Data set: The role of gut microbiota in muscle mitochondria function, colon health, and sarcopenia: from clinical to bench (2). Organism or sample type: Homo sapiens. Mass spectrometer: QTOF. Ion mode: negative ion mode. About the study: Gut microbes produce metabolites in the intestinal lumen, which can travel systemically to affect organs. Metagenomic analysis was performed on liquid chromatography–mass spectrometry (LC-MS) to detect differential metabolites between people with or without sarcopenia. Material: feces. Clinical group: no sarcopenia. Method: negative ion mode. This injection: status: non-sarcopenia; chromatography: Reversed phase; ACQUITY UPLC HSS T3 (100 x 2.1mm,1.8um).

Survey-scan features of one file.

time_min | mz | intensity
1.54 | 253.860 | 6.5e2
1.54 | 200.863 | 4.6e2
1.55 | 182.045 | 8.1e2
1.55 | 189.858 | 3.7e2
1.55 | 202.861 | 3.4e2
1.55 | 255.859 | 3.4e2
1.56 | 215.887 | 1.2e3
1.56 | 217.883 | 8.6e2
1.56 | 239.931 | 6.1e2
1.56 | 181.839 | 4.4e2
1.56 | 492.183 | 4.3e2
1.56 | 275.907 | 4.3e2
1.56 | 211.071 | 3.9e2
1.57 | 251.863 | 6.2e2
1.57 | 197.903 | 5.4e2
1.57 | 189.040 | 3.4e2
1.58 | 247.840 | 3.2e2
1.58 | 305.033 | 2.5e2
1.58 | 138.056 | 4.0e2
1.59 | 283.068 | 2.8e2
1.60 | 197.032 | 1.2e3
1.61 | 130.944 | 6.4e2
1.62 | 201.889 | 8.0e2
1.63 | 166.911 | 3.1e2
1.64 | 186.856 | 5.3e2
1.66 | 194.928 | 1.1e3
1.66 | 258.145 | 6.9e2
1.66 | 245.895 | 4.6e2
1.66 | 254.949 | 3.8e2
1.66 | 186.883 | 3.7e2
1.66 | 121.923 | 3.6e2
1.66 | 245.867 | 2.8e2
1.67 | 178.834 | 9.9e2
1.67 | 179.841 | 8.9e2
1.67 | 244.130 | 4.5e2
1.67 | 167.909 | 4.0e2
1.67 | 185.875 | 3.7e2
1.68 | 177.845 | 8.7e2
1.68 | 165.912 | 7.8e2
1.68 | 251.095 | 7.4e2
1.68 | 210.900 | 5.7e2
1.68 | 151.887 | 3.4e2
1.68 | 122.894 | 1.2e3
1.68 | 224.826 | 7.2e2
1.68 | 214.880 | 3.2e2
1.68 | 215.104 | 2.9e2
1.69 | 145.862 | 5.2e2
1.70 | 176.837 | 1.0e3
1.70 | 180.831 | 3.9e2
1.70 | 387.140 | 3.1e2
1.71 | 113.025 | 5.0e2
1.72 | 201.124 | 8.7e2
1.72 | 134.047 | 7.8e2
1.72 | 291.876 | 5.7e2
1.72 | 293.873 | 5.1e2
1.72 | 217.119 | 4.9e2
1.72 | 302.065 | 4.5e2
1.73 | 255.899 | 6.2e2
1.73 | 390.954 | 3.1e2
1.73 | 277.897 | 5.7e2
1.73 | 250.982 | 3.3e2
1.74 | 243.916 | 8.3e2
1.74 | 231.134 | 6.0e2
1.74 | 279.894 | 5.3e2
1.74 | 144.066 | 4.3e2
1.74 | 265.964 | 2.7e2
1.75 | 241.920 | 1.2e3
1.75 | 140.035 | 5.7e2
1.75 | 393.892 | 3.5e2
1.76 | 198.907 | 4.5e2
1.76 | 124.891 | 4.5e2
1.77 | 1036.989 | 2.6e2
1.78 | 103.921 | 8.6e2
1.78 | 115.040 | 6.1e2
1.78 | 121.923 | 3.8e2
1.79 | 246.075 | 4.7e2
1.80 | 103.055 | 4.8e2
1.81 | 284.021 | 8.4e2
1.81 | 249.049 | 6.1e2
1.81 | 254.975 | 6.1e2
1.81 | 149.918 | 4.3e2
1.81 | 123.902 | 3.7e2
1.82 | 222.031 | 6.6e2
1.82 | 202.072 | 4.8e2
1.82 | 279.020 | 4.2e2
1.82 | 167.909 | 3.9e2
1.82 | 322.060 | 3.7e2
1.82 | 337.024 | 3.5e2
1.82 | 480.028 | 3.5e2
1.82 | 324.914 | 3.2e2
1.83 | 251.139 | 5.1e2
1.83 | 201.834 | 3.9e2
1.83 | 203.886 | 6.2e2
1.83 | 146.938 | 4.0e2
1.83 | 303.911 | 3.9e2
1.83 | 325.034 | 3.9e2
1.85 | 175.062 | 4.9e2
1.85 | 97.961 | 4.4e2
1.85 | 259.816 | 4.3e2
1.85 | 181.839 | 3.6e2
1.85 | 318.166 | 2.9e2
1.86 | 187.108 | 8.3e2
1.86 | 108.021 | 4.7e2
1.86 | 267.937 | 2.9e2
1.88 | 241.083 | 1.1e3
1.88 | 173.082 | 9.2e2
1.88 | 156.996 | 7.7e2
1.88 | 365.947 | 5.3e2
1.88 | 201.124 | 6.2e2
1.88 | 277.060 | 5.9e2
1.88 | 183.066 | 5.3e2
1.88 | 286.002 | 5.1e2
1.89 | 259.129 | 1.2e3
1.89 | 179.038 | 7.6e2
1.89 | 231.135 | 6.4e2
1.89 | 241.920 | 5.2e2
1.90 | 180.832 | 3.7e2
1.92 | 173.045 | 3.1e2
1.93 | 162.806 | 4.0e2
1.93 | 243.897 | 7.1e2
1.94 | 396.126 | 1.3e3
1.94 | 186.883 | 2.7e2
1.95 | 146.938 | 3.3e2
1.95 | 358.976 | 3.2e2
1.96 | 283.039 | 6.4e2
1.96 | 197.766 | 5.1e2
1.96 | 214.880 | 3.2e2
1.97 | 267.939 | 3.5e2
1.98 | 245.114 | 3.8e2
1.98 | 185.876 | 3.0e2
1.98 | 90.986 | 5.2e2
1.98 | 133.014 | 3.0e2
1.99 | 357.076 | 1.3e3
1.99 | 167.909 | 3.7e2
2.00 | 955.968 | 3.2e2
2.00 | 116.050 | 2.8e2
2.01 | 277.119 | 1.1e3
2.01 | 188.035 | 8.4e2
2.01 | 307.082 | 7.5e2
2.01 | 229.155 | 6.8e2
2.01 | 232.028 | 5.5e2
2.01 | 315.166 | 2.7e2
2.01 | 110.985 | 2.7e2
2.02 | 983.988 | 2.9e2
2.02 | 139.873 | 2.7e2
2.03 | 293.873 | 6.1e2
2.03 | 123.056 | 3.7e2
2.03 | 250.983 | 3.6e2
2.03 | 158.082 | 1.1e3
2.03 | 113.025 | 6.8e2
2.03 | 291.877 | 6.4e2
2.03 | 257.897 | 4.8e2
2.04 | 259.129 | 1.1e3
2.04 | 255.899 | 8.9e2
2.05 | 344.964 | 6.6e2
2.05 | 378.943 | 6.2e2
2.05 | 330.166 | 3.9e2
2.06 | 146.083 | 1.1e3
2.06 | 306.991 | 9.9e2
2.06 | 342.968 | 8.6e2
2.06 | 88.041 | 5.8e2
2.06 | 271.015 | 5.8e2
2.06 | 281.099 | 5.3e2
2.06 | 316.071 | 4.2e2
2.06 | 338.052 | 3.9e2
2.06 | 276.061 | 3.1e2
2.07 | 380.941 | 6.0e2
2.08 | 346.161 | 4.4e2
2.08 | 146.938 | 3.1e2
2.08 | 203.833 | 3.0e2
2.09 | 187.861 | 7.1e2
2.10 | 378.917 | 5.7e2
2.10 | 254.949 | 3.1e2
2.11 | 115.040 | 3.3e2
2.12 | 181.838 | 3.8e2
2.12 | 87.926 | 2.6e2
2.12 | 245.114 | 4.0e2
2.12 | 227.103 | 3.4e2
2.12 | 983.990 | 2.8e2
2.13 | 251.096 | 1.3e3
2.14 | 981.016 | 4.4e2
2.14 | 97.961 | 3.7e2
2.15 | 203.056 | 6.8e2
2.16 | 316.150 | 5.2e2
2.16 | 184.884 | 4.7e2
2.16 | 180.831 | 3.2e2
2.17 | 117.056 | 1.5e3
2.17 | 241.920 | 5.9e2
2.17 | 243.917 | 5.2e2
2.17 | 157.863 | 2.7e2
2.17 | 315.084 | 4.6e2
2.17 | 166.866 | 3.5e2
2.19 | 216.088 | 1.1e3
2.19 | 346.162 | 3.9e2
2.20 | 168.887 | 1.0e3
2.20 | 269.113 | 4.3e2
2.20 | 302.172 | 3.0e2
2.20 | 139.872 | 2.6e2
2.22 | 189.077 | 5.5e2
2.22 | 124.891 | 4.2e2
2.22 | 121.923 | 3.3e2
2.22 | 253.119 | 6.5e2
2.22 | 393.893 | 3.3e2
2.23 | 99.045 | 3.3e2
2.24 | 157.014 | 1.2e3
2.24 | 186.023 | 6.3e2
2.24 | 142.033 | 6.1e2
2.25 | 189.040 | 1.6e3
2.25 | 113.025 | 5.4e2
2.26 | 176.037 | 1.1e3
2.26 | 187.061 | 3.7e2
2.26 | 288.048 | 3.2e2
2.27 | 366.871 | 1.3e3
2.27 | 251.030 | 8.9e2
2.27 | 285.036 | 7.3e2
2.27 | 413.098 | 6.9e2
2.27 | 325.995 | 5.3e2
2.27 | 313.078 | 4.6e2
2.27 | 131.037 | 4.6e2
2.27 | 318.978 | 3.8e2
2.27 | 222.040 | 1.2e3
2.27 | 364.871 | 1.2e3
2.27 | 132.046 | 1.0e3
2.27 | 135.045 | 8.4e2
2.27 | 368.880 | 5.6e2
2.27 | 291.023 | 4.9e2
2.28 | 363.942 | 3.3e2
2.28 | 264.004 | 3.1e2
2.29 | 158.082 | 7.7e2
2.29 | 433.152 | 6.6e2
2.29 | 161.082 | 6.1e2
2.30 | 241.108 | 1.7e3
2.30 | 415.182 | 1.6e3
2.31 | 124.041 | 5.9e2
2.31 | 277.084 | 4.7e2
2.31 | 99.009 | 4.1e2
2.32 | 254.067 | 1.1e3
2.32 | 110.984 | 2.9e2
2.32 | 137.024 | 8.2e2
2.32 | 194.045 | 4.7e2
2.32 | 227.140 | 4.6e2
2.32 | 315.001 | 4.0e2
2.32 | 316.150 | 3.9e2
2.32 | 241.028 | 3.1e2
2.32 | 181.839 | 2.9e2
2.33 | 406.135 | 7.5e2
2.33 | 453.198 | 3.4e2
2.33 | 233.102 | 3.0e2
2.34 | 291.087 | 3.7e2
2.36 | 216.124 | 9.5e2
2.36 | 123.045 | 9.4e2
2.36 | 388.170 | 5.7e2
2.36 | 97.961 | 3.7e2
2.37 | 146.025 | 4.4e2
2.37 | 293.113 | 3.8e2
2.37 | 144.045 | 3.8e2
2.37 | 207.107 | 4.3e2
2.37 | 319.046 | 3.1e2
2.38 | 116.050 | 6.8e2
2.38 | 109.030 | 4.7e2
2.38 | 107.015 | 4.1e2
2.38 | 149.027 | 4.0e2
2.38 | 1036.992 | 3.0e2
2.39 | 330.166 | 4.5e2
2.39 | 307.083 | 3.7e2
2.40 | 255.936 | 5.4e2
2.40 | 138.056 | 3.3e2
2.40 | 955.969 | 3.3e2
2.41 | 101.061 | 1.1e3
2.41 | 83.051 | 9.8e2
2.41 | 269.914 | 8.1e2
2.41 | 229.155 | 7.9e2
2.41 | 257.932 | 2.9e2
2.42 | 181.991 | 1.2e3
2.42 | 153.019 | 9.8e2
2.42 | 167.034 | 5.0e2
2.42 | 192.031 | 5.3e2
2.42 | 85.066 | 3.7e2
2.43 | 200.030 | 1.6e3
2.44 | 189.077 | 1.4e3
2.44 | 347.925 | 4.7e2
2.44 | 187.061 | 4.5e2
2.45 | 393.892 | 3.7e2
2.45 | 349.922 | 3.5e2
2.45 | 185.876 | 3.5e2
2.45 | 115.041 | 3.5e2
2.45 | 167.881 | 2.5e2
2.46 | 255.045 | 3.9e2
2.46 | 220.846 | 2.8e2
2.47 | 259.129 | 4.4e2
2.47 | 303.051 | 4.2e2
2.47 | 124.891 | 3.9e2
2.47 | 319.046 | 2.7e2
2.47 | 343.116 | 1.3e3
2.47 | 158.082 | 8.4e2
2.47 | 300.110 | 8.2e2
2.47 | 379.092 | 7.4e2
2.47 | 406.110 | 5.9e2
2.47 | 305.066 | 4.9e2
2.48 | 247.108 | 1.0e3
2.49 | 99.045 | 6.6e2
2.50 | 456.208 | 1.5e3
2.50 | 181.050 | 8.0e2
2.50 | 186.856 | 3.6e2
2.51 | 222.077 | 7.5e2
2.51 | 162.806 | 4.3e2
2.51 | 187.098 | 3.2e2
2.51 | 139.873 | 3.1e2
2.51 | 624.207 | 3.1e2
2.52 | 622.194 | 8.5e2
2.52 | 101.061 | 1.1e3
2.52 | 321.063 | 1.1e3
2.55 | 190.054 | 6.2e2
2.55 | 174.020 | 5.6e2
2.55 | 232.975 | 4.3e2
2.55 | 119.947 | 3.4e2
2.56 | 291.899 | 8.7e2
2.56 | 325.860 | 6.4e2
2.56 | 165.020 | 6.1e2
2.56 | 327.859 | 5.2e2
2.56 | 144.045 | 5.1e2
2.56 | 293.896 | 4.8e2
2.56 | 263.139 | 4.2e2
2.56 | 93.035 | 3.9e2
2.56 | 257.931 | 3.3e2
2.56 | 1036.993 | 2.7e2
2.57 | 272.125 | 9.8e2
2.57 | 137.025 | 3.9e2
2.57 | 220.847 | 2.9e2
2.58 | 163.076 | 1.0e3
2.58 | 207.067 | 7.9e2
2.58 | 101.025 | 5.8e2
2.59 | 387.017 | 3.8e2
2.60 | 365.135 | 9.7e2
2.61 | 278.126 | 1.1e3
2.61 | 189.077 | 1.1e3
2.61 | 496.134 | 7.5e2
2.61 | 389.050 | 6.6e2
2.62 | 243.171 | 5.8e2
2.62 | 253.109 | 4.0e2
2.62 | 184.882 | 3.7e2
2.62 | 124.891 | 3.3e2
2.62 | 983.991 | 2.8e2
2.63 | 214.880 | 3.9e2
2.65 | 162.809 | 3.8e2
2.65 | 121.923 | 3.0e2
2.66 | 97.960 | 3.3e2
2.67 | 119.947 | 3.5e2
2.68 | 257.139 | 9.4e2
2.69 | 167.071 | 1.2e3
2.69 | 325.006 | 7.7e2
2.69 | 227.102 | 4.5e2
2.69 | 399.187 | 3.5e2
2.69 | 185.083 | 3.4e2
2.69 | 201.025 | 2.6e2
2.70 | 317.928 | 1.3e3
2.70 | 319.925 | 1.3e3
2.70 | 293.150 | 8.3e2
2.70 | 139.873 | 4.1e2
2.70 | 220.846 | 3.2e2
2.71 | 169.077 | 6.3e2
2.71 | 145.051 | 4.1e2
2.72 | 170.884 | 6.0e2
2.72 | 181.839 | 3.4e2
2.72 | 185.875 | 3.4e2
2.72 | 227.904 | 3.1e2
2.74 | 239.129 | 3.5e2
2.75 | 307.085 | 3.9e2
2.76 | 184.883 | 4.9e2
2.76 | 385.916 | 4.0e2
2.76 | 415.033 | 6.2e2
2.76 | 123.045 | 5.9e2
2.76 | 349.940 | 4.8e2
2.77 | 266.103 | 1.2e3
2.77 | 264.087 | 8.4e2
2.77 | 101.025 | 4.3e2
2.77 | 195.139 | 3.5e2
2.78 | 135.046 | 6.9e2
2.78 | 301.000 | 3.2e2
2.79 | 341.892 | 1.5e3
2.79 | 343.889 | 1.4e3
2.79 | 226.036 | 1.0e3
2.79 | 243.171 | 8.0e2
2.79 | 161.082 | 5.8e2
2.79 | 151.040 | 5.6e2
2.79 | 345.886 | 5.1e2
2.79 | 241.108 | 4.8e2
2.80 | 95.051 | 7.7e2
2.80 | 363.108 | 3.5e2
2.80 | 268.952 | 3.2e2
2.81 | 365.135 | 5.8e2
2.81 | 377.120 | 4.4e2
2.81 | 955.968 | 3.5e2
2.81 | 343.198 | 5.8e2
2.82 | 316.187 | 5.1e2
2.83 | 145.051 | 1.5e3
2.83 | 101.061 | 8.5e2
2.83 | 983.989 | 2.9e2
2.83 | 157.863 | 2.7e2
2.84 | 165.020 | 6.7e2
